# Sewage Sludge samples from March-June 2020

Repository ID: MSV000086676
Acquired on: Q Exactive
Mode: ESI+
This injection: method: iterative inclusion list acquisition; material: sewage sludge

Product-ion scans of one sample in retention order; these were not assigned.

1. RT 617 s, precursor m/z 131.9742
{62.930 / 128; 64.049 / 36; 86.097 / 1000; 88.922 / 43; 90.904 / 528; 90.948 / 57; 99.004 / 106; 108.914 / 110; 113.964 / 47; 121.966 / 130; 122.019 / 123; 126.924 / 74; 131.974 / 65}

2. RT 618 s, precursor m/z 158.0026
{86.097 / 40; 92.009 / 28; 97.008 / 257; 102.012 / 25; 106.992 / 172; 125.002 / 1000; 158.002 / 31}

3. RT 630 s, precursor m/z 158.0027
{97.008 / 367; 102.042 / 27; 106.992 / 168; 125.002 / 1000; 131.005 / 30}

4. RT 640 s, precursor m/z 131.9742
{62.930 / 80; 72.938 / 51; 86.097 / 1000; 90.904 / 573; 90.948 / 50; 108.914 / 69; 113.964 / 60; 121.023 / 65; 121.966 / 166; 122.019 / 140; 126.925 / 95; 131.974 / 65}

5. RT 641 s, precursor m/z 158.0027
{97.008 / 293; 106.992 / 163; 125.002 / 1000; 158.000 / 27}

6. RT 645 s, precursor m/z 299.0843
{159.852 / 47; 170.101 / 58; 211.123 / 71; 213.048 / 131; 255.095 / 623; 299.084 / 1000}

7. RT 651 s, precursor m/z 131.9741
{62.930 / 116; 72.081 / 75; 72.938 / 63; 86.097 / 1000; 90.904 / 624; 90.948 / 86; 92.014 / 51; 99.004 / 96; 101.880 / 47; 108.914 / 84; 113.964 / 64; 121.967 / 128; 122.020 / 119; 131.974 / 72}

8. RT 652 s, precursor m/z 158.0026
{92.011 / 48; 97.008 / 262; 106.992 / 112; 118.891 / 24; 125.002 / 1000}

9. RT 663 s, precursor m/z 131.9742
{62.930 / 105; 65.911 / 44; 72.082 / 59; 72.938 / 70; 86.097 / 1000; 90.904 / 607; 90.949 / 41; 108.914 / 71; 109.913 / 50; 113.964 / 77; 121.966 / 146; 122.019 / 119; 126.925 / 73}

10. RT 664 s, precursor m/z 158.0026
{97.008 / 369; 106.992 / 225; 125.002 / 1000; 152.833 / 37}

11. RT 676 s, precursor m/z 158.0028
{61.935 / 25; 97.008 / 355; 106.992 / 174; 125.002 / 1000}

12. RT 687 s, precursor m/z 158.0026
{88.923 / 29; 97.008 / 377; 99.949 / 29; 106.992 / 214; 125.003 / 1000}

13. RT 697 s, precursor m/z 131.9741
{62.930 / 130; 66.050 / 45; 74.997 / 46; 86.097 / 1000; 90.904 / 521; 92.010 / 82; 99.003 / 88; 121.966 / 110; 122.019 / 155; 125.887 / 55; 126.924 / 109; 131.974 / 69}

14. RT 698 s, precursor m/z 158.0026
{53.688 / 22; 59.361 / 24; 75.611 / 28; 91.842 / 23; 97.008 / 304; 98.849 / 25; 106.291 / 23; 106.992 / 156; 110.176 / 25; 125.002 / 1000; 146.667 / 24}

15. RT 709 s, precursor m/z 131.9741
{62.055 / 36; 62.930 / 89; 63.008 / 38; 66.985 / 46; 86.097 / 1000; 90.904 / 660; 90.948 / 76; 97.009 / 65; 108.914 / 107; 121.966 / 110; 122.019 / 114; 126.924 / 101}

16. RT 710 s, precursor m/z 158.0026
{84.045 / 27; 92.013 / 58; 95.086 / 31; 97.008 / 343; 106.992 / 157; 125.003 / 1000}

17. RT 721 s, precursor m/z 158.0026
{97.008 / 349; 106.992 / 177; 125.002 / 1000}

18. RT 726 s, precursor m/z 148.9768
{65.039 / 193; 68.924 / 185; 98.052 / 187; 121.028 / 1000}

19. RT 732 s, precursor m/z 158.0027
{67.909 / 30; 69.937 / 25; 72.912 / 25; 97.008 / 298; 104.959 / 25; 106.992 / 167; 115.860 / 30; 125.002 / 1000}

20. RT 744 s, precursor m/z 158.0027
{78.998 / 37; 79.048 / 31; 97.008 / 344; 106.986 / 24; 106.992 / 165; 117.068 / 29; 125.003 / 1000; 126.144 / 27}

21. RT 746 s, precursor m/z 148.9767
{65.039 / 262; 103.122 / 175; 121.029 / 1000}

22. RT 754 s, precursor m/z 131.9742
{62.930 / 175; 72.082 / 67; 72.938 / 60; 86.097 / 1000; 90.904 / 645; 97.010 / 72; 99.004 / 104; 100.024 / 62; 100.999 / 45; 103.903 / 45; 108.914 / 106; 121.966 / 210; 122.019 / 231; 126.924 / 144}

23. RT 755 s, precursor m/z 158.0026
{66.933 / 23; 97.008 / 365; 106.992 / 129; 125.003 / 1000; 158.004 / 24}

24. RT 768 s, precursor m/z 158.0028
{84.082 / 22; 97.008 / 316; 106.992 / 149; 106.998 / 27; 125.002 / 1000}

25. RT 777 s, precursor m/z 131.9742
{62.930 / 112; 62.982 / 43; 72.081 / 65; 72.938 / 79; 86.097 / 1000; 90.904 / 719; 92.014 / 61; 99.004 / 91; 108.914 / 78; 121.966 / 203; 122.019 / 277; 126.924 / 82}

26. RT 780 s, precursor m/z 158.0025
{97.008 / 353; 106.992 / 156; 121.921 / 27; 125.002 / 1000}

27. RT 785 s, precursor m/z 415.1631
{64.046 / 56; 86.885 / 69; 89.060 / 71; 92.013 / 69; 201.216 / 66; 227.059 / 316; 245.069 / 1000; 263.080 / 977; 331.037 / 80; 415.162 / 550}

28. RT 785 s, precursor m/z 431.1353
{170.167 / 59; 243.031 / 58; 261.041 / 1000; 279.052 / 85; 356.008 / 59; 413.122 / 151; 431.136 / 265}

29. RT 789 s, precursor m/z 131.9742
{51.045 / 46; 62.930 / 174; 72.081 / 75; 72.938 / 73; 86.097 / 1000; 90.904 / 415; 90.948 / 106; 97.010 / 110; 99.004 / 120; 100.025 / 65; 108.914 / 79; 121.966 / 209; 122.019 / 257; 126.924 / 96}

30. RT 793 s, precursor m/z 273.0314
{91.055 / 309; 164.999 / 1000; 166.978 / 96; 170.098 / 73; 172.952 / 381; 183.010 / 74; 190.963 / 245; 201.031 / 59; 217.848 / 57; 250.015 / 164}

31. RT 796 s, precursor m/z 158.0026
{78.998 / 33; 92.014 / 56; 97.008 / 339; 106.992 / 181; 125.003 / 1000}

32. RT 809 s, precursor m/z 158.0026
{97.008 / 302; 106.992 / 161; 125.002 / 1000}

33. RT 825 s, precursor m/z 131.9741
{56.907 / 64; 62.930 / 196; 72.082 / 118; 86.097 / 1000; 87.056 / 59; 90.904 / 588; 90.948 / 89; 92.009 / 68; 97.008 / 79; 99.004 / 119; 108.914 / 111; 121.966 / 211; 122.019 / 264; 126.924 / 124}

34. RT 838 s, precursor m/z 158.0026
{56.006 / 20; 83.993 / 23; 97.008 / 411; 106.992 / 129; 125.002 / 1000}

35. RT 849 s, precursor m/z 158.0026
{78.998 / 30; 97.008 / 384; 106.992 / 166; 125.002 / 1000; 139.982 / 34}

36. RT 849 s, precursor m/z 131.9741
{62.930 / 112; 72.938 / 67; 86.097 / 1000; 90.904 / 620; 92.011 / 76; 97.009 / 113; 99.004 / 95; 100.024 / 110; 108.914 / 101; 121.966 / 283; 122.019 / 250}

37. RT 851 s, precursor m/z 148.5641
{80.109 / 31; 87.092 / 1000; 92.002 / 32; 92.009 / 37; 98.938 / 35; 105.999 / 32; 121.029 / 145; 121.064 / 33; 121.967 / 40}

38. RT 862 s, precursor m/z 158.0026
{91.000 / 25; 97.008 / 336; 106.992 / 172; 125.002 / 1000}

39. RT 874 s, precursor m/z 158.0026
{97.008 / 292; 104.045 / 28; 106.992 / 135; 125.002 / 1000; 149.144 / 25}

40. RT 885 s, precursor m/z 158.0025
{97.008 / 433; 106.992 / 163; 113.958 / 28; 125.003 / 1000}

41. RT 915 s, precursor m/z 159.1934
{55.935 / 1000; 72.938 / 192; 88.969 / 121; 90.948 / 152; 107.951 / 58; 108.958 / 121; 114.972 / 112; 125.961 / 322; 128.951 / 587; 135.945 / 347; 146.961 / 813; 148.977 / 58; 153.956 / 452; 159.194 / 130}

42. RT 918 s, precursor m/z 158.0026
{97.008 / 321; 106.992 / 135; 125.003 / 1000; 144.993 / 26}

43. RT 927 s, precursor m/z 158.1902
{51.920 / 31; 55.935 / 86; 97.008 / 382; 106.992 / 143; 119.094 / 36; 125.003 / 1000; 125.961 / 44; 128.951 / 60; 135.945 / 43; 146.961 / 96; 153.956 / 67; 158.190 / 379}

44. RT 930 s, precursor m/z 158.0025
{70.900 / 26; 97.008 / 332; 106.992 / 121; 125.002 / 1000; 155.066 / 25}

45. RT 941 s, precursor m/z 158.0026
{78.998 / 38; 97.008 / 354; 106.992 / 199; 125.002 / 1000}

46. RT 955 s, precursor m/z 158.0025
{62.044 / 22; 97.008 / 280; 106.992 / 120; 125.003 / 1000; 125.900 / 26; 140.075 / 25}

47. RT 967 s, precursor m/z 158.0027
{92.011 / 33; 97.008 / 371; 106.992 / 138; 125.002 / 1000; 158.002 / 34}

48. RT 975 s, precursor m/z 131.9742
{62.930 / 168; 86.097 / 1000; 88.005 / 86; 90.904 / 861; 90.948 / 66; 97.010 / 220; 98.008 / 68; 99.004 / 185; 100.025 / 79; 108.914 / 174; 113.964 / 74; 121.966 / 207; 122.019 / 194; 126.925 / 218}

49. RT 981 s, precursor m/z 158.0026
{78.998 / 36; 97.008 / 376; 106.992 / 190; 125.003 / 1000}

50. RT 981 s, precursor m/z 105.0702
{55.994 / 11; 79.055 / 166; 95.050 / 93; 103.055 / 137; 105.070 / 1000}

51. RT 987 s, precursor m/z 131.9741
{62.930 / 136; 86.097 / 1000; 88.005 / 117; 90.904 / 711; 92.013 / 95; 96.055 / 58; 97.009 / 69; 98.007 / 62; 99.004 / 103; 100.025 / 65; 108.914 / 142; 121.966 / 210; 122.019 / 248; 126.924 / 125}

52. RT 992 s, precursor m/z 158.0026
{97.008 / 376; 106.992 / 167; 125.002 / 1000}

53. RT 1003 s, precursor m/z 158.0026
{57.071 / 25; 78.998 / 29; 97.008 / 380; 106.992 / 135; 110.998 / 30; 125.002 / 1000}

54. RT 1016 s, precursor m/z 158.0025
{57.071 / 25; 78.997 / 23; 97.008 / 339; 106.992 / 151; 125.002 / 1000}

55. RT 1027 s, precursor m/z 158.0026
{60.978 / 28; 97.008 / 318; 106.992 / 125; 125.003 / 1000}

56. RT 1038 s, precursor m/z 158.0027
{92.013 / 46; 94.928 / 23; 97.008 / 294; 106.992 / 137; 125.002 / 1000; 143.012 / 23}

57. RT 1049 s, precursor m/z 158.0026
{81.099 / 23; 88.902 / 22; 97.008 / 312; 106.992 / 172; 113.986 / 28; 116.032 / 24; 125.002 / 1000}

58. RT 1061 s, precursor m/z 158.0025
{78.998 / 31; 97.008 / 335; 106.992 / 153; 125.002 / 1000; 151.987 / 34}

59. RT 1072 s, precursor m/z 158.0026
{59.942 / 23; 77.952 / 26; 97.008 / 323; 106.992 / 175; 125.002 / 1000}

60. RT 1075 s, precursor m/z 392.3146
{57.071 / 102; 71.086 / 98; 92.011 / 109; 149.023 / 1000; 150.027 / 443; 170.105 / 87; 230.099 / 63; 230.975 / 66; 348.772 / 64; 357.278 / 128; 392.315 / 169}
